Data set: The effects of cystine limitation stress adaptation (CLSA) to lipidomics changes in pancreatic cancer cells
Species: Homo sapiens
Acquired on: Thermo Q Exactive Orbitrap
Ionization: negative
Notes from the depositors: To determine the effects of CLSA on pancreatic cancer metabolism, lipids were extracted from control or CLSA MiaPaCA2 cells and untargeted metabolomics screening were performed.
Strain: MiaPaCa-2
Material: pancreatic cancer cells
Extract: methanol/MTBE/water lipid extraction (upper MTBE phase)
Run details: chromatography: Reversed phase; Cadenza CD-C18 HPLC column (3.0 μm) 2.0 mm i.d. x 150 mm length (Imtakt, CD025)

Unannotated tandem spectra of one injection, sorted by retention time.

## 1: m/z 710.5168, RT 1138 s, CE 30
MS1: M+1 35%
424.2840 17
406.2729 9
303.2333 100
259.2429 12

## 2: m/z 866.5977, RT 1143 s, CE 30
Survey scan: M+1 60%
520.3436 6
304.2360 6
303.2333 100
295.2646 58
259.2434 9
224.0700 4
168.0442 7

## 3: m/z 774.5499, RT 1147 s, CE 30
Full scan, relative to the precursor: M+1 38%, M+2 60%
464.3152 69
446.3051 27
403.2612 3
328.2368 4
327.2334 100
283.2433 74
282.2522 20
281.2489 28
249.1859 4
229.1964 17
140.0127 9
107.0875 3
78.9594 6
59.0137 16

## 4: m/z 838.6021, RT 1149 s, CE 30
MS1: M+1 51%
492.3465 16
474.3358 5
304.2366 6
303.2332 100
282.2523 3
259.2431 9
256.2366 3
255.2335 3
241.0124 3

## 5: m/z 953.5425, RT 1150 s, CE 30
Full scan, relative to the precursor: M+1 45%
886.5570 12
885.5544 59
601.2781 4
599.3210 9
582.3145 3
581.3109 33
419.2574 35
304.2364 8
303.2332 100
297.0384 12
283.2644 97
259.2430 4
259.0220 8
241.0123 92
223.0014 20
152.9968 30
78.9593 16

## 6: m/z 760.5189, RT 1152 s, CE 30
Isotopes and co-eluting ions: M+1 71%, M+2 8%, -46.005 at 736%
464.3160 7
446.3041 4
435.2524 4
417.2417 7
409.2364 8
391.2260 16
281.2488 60
255.2333 81
253.2176 100
152.9968 50
96.9707 4
78.9594 29

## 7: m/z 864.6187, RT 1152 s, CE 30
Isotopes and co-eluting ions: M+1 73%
492.3459 11
474.3347 4
330.2524 4
329.2490 100
285.2589 7
282.2520 6
281.2487 5

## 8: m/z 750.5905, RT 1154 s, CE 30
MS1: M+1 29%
690.5677 100
689.5634 8
440.3053 5
439.3028 8
438.2986 4
329.2396 4
328.2369 9
327.2334 7
284.2453 5
283.2430 6
282.2520 6
281.2489 3
255.2331 3
169.0473 10
168.0440 99
78.9594 34

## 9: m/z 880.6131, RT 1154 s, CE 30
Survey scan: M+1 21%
331.2647 50
307.2646 17
305.2488 32
281.2488 100
279.2328 5
253.2174 6
224.0695 5
168.0438 6

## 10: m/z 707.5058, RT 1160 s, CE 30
395.2574 14
377.2468 100
301.3376 4
256.8562 3
256.2378 3
231.2118 3
78.9594 38

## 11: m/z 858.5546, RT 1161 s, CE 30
844.5965 4
604.3358 4
573.9477 4
455.0768 4
418.3856 4
392.2161 4
333.8448 4
333.2700 4
329.2511 4
283.2648 18
281.2494 8
258.2408 3
252.0859 3
192.9900 4
152.9968 15
141.9857 4
119.0175 3
112.9868 100
67.0278 4

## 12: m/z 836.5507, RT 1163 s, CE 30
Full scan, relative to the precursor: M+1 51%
437.2679 9
419.2573 14
329.2489 25
284.2677 5
283.2643 100
152.9967 55
96.9706 5
78.9594 27

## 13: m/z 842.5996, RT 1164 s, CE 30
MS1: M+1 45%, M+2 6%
359.2964 5
307.2646 11
303.2332 9
295.2645 44
293.2490 27
281.2487 26
280.2360 4
279.2331 100
267.2331 13
224.0698 4
168.0441 7

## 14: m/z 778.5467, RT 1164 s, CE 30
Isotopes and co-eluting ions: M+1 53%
649.6822 3
466.3299 11
448.3179 4
330.2528 4
329.2488 100
303.2331 83
295.2645 46
285.2587 11
269.2485 10
259.2433 10
255.2330 6
253.2189 3
196.0387 6
183.2040 3
140.0128 10

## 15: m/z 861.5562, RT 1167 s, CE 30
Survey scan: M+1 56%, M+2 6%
861.5552 23
581.3105 10
579.2954 15
553.2787 8
419.2581 15
417.2421 11
391.2266 10
315.0494 4
307.2644 46
297.0382 14
283.2642 43
282.2526 4
281.2488 79
279.2330 51
259.0222 11
255.2331 38
242.0154 3
241.0123 100
223.0017 27
152.9969 45
96.9706 4
78.9594 18

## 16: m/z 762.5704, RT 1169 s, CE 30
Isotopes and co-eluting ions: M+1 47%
466.3308 7
448.3202 3
253.2175 100

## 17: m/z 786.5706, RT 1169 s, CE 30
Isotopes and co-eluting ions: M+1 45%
464.3148 7
446.3039 3
417.2412 5
281.2488 31
279.2331 100
255.2329 7
152.9968 16
78.9594 8

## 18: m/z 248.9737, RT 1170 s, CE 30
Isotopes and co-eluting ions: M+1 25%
248.9735 100
228.9903 2
160.9913 1
103.9213 1

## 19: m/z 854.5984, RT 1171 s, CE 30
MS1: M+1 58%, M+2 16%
480.3097 4
332.2680 4
331.2646 100
305.2490 9
281.2488 9
255.2332 60
224.0698 4
168.0440 6

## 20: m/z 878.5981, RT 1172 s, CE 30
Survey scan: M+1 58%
508.3414 10
327.2334 62
284.2685 4
283.2644 100
283.2434 38
229.1967 8
224.0700 8
168.0440 12

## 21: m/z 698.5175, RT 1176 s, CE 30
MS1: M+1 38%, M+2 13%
462.3002 5
444.2887 4
281.2490 5
277.2177 9
253.2176 100

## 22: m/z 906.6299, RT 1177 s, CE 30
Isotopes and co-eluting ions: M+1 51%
357.2803 53
331.2648 17
307.2649 13
282.2520 6
281.2487 100
224.0698 5
168.0440 6

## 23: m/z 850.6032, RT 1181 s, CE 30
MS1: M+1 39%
792.3201 8
588.4393 7
528.1343 8
480.3454 46
471.4906 7
398.1750 7
327.2333 100
303.2335 28
283.2434 56
282.2517 26
281.2488 27
270.2530 11
269.2482 13
260.2324 6
259.0382 7
255.2340 8
241.0122 29
182.8944 7
168.0434 8
159.8046 6
152.9964 9
130.8813 6
78.9594 15
74.0012 6

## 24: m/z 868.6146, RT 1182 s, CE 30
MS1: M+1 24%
654.3146 7
443.9307 7
377.8172 7
371.0381 6
333.9146 8
333.2799 10
331.2641 7
321.2806 25
319.2645 45
315.3438 7
306.2521 7
305.2490 100
303.2332 11
295.2648 62
285.9479 7
281.2487 70
279.2328 34
269.2484 7
267.2331 9
224.0704 7
159.9828 6
83.8700 7

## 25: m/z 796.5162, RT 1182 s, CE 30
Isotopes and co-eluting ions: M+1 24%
653.3243 6
552.9329 6
395.2561 7
377.2470 84
281.2489 100
267.2332 89
252.1218 5
234.1991 5
234.0824 5
120.9327 5
107.0385 5
78.9593 38
61.9883 6

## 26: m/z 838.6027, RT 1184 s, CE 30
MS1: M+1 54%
490.3311 4
361.3117 4
333.2798 17
329.2494 21
306.2526 3
305.2491 100
303.2332 27
281.2489 13
227.8101 3
152.9966 19
78.9594 4

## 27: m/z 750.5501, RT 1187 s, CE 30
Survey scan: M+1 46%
464.3149 16
446.3045 7
438.2993 16
420.2889 8
330.2523 5
329.2488 100
304.2361 3
303.2331 99
285.2589 9
259.2431 11
140.0128 4
59.0137 5

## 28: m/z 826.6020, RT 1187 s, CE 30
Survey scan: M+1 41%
480.3466 14
445.9163 3
331.2645 10
317.2484 5
303.2332 100
259.2431 10
255.2338 3

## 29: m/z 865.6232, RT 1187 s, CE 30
751.1151 17
694.1076 21
454.0047 17
435.1084 18
356.2675 81
355.2650 90
340.1040 16
338.0133 16
330.2524 25
329.2489 100
311.2745 23
66.0683 16

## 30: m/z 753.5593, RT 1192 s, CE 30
441.3080 8
440.3046 12
439.3028 13
438.3007 4
422.2946 10
421.2927 3
332.2581 31
331.2553 81
330.2521 100
329.2490 51
304.2361 4
287.2656 4
286.2628 9
285.2592 4
281.2493 4
279.2329 12
140.0128 11
59.0137 5

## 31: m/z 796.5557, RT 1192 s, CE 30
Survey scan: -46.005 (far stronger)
395.2577 21
377.2709 4
377.2465 100
331.2655 4
78.9594 32

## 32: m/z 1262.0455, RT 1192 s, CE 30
439.3025 8
438.2997 18
420.2895 6
304.2365 38
303.2332 100
259.2426 8

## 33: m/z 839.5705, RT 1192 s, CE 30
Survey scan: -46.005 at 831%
767.1983 15
649.9144 15
489.2265 15
333.7805 12
333.2802 28
329.2489 18
306.2522 14
305.2490 100
304.2368 58
303.2329 80
302.2208 20
301.2178 20
293.0139 15
284.2679 17
283.2639 50
281.2473 12
259.1109 12
157.2075 13
155.1454 13
152.9966 24
149.1938 11
132.8860 12
78.9595 26
74.0384 12
71.0921 13
63.0726 13

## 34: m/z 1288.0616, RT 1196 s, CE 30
750.5480 4
438.2996 18
420.2890 8
330.2527 4
329.2490 100
285.2589 9

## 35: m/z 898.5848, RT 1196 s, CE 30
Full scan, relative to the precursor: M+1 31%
112.9867 100

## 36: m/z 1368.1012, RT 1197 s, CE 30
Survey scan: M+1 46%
770.5756 4
506.3244 3
282.2518 3
281.2487 100

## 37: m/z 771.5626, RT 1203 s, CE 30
282.2520 62
281.2487 100
168.0439 4

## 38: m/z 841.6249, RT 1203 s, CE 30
795.1420 7
686.6826 7
464.0659 6
445.2764 6
444.4082 7
388.0982 7
319.2643 9
306.2521 73
305.2487 100
297.7086 6
255.2328 11
208.8416 6
98.0634 6

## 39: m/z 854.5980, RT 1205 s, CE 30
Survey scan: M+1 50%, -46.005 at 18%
508.3414 5
304.2365 4
303.2331 100
283.2643 54
259.2430 9
224.0698 5
168.0438 6

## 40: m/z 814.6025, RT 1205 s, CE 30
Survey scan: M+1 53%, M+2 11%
466.3308 7
305.2489 100
284.2678 5
283.2642 5
152.9966 4
78.9594 3
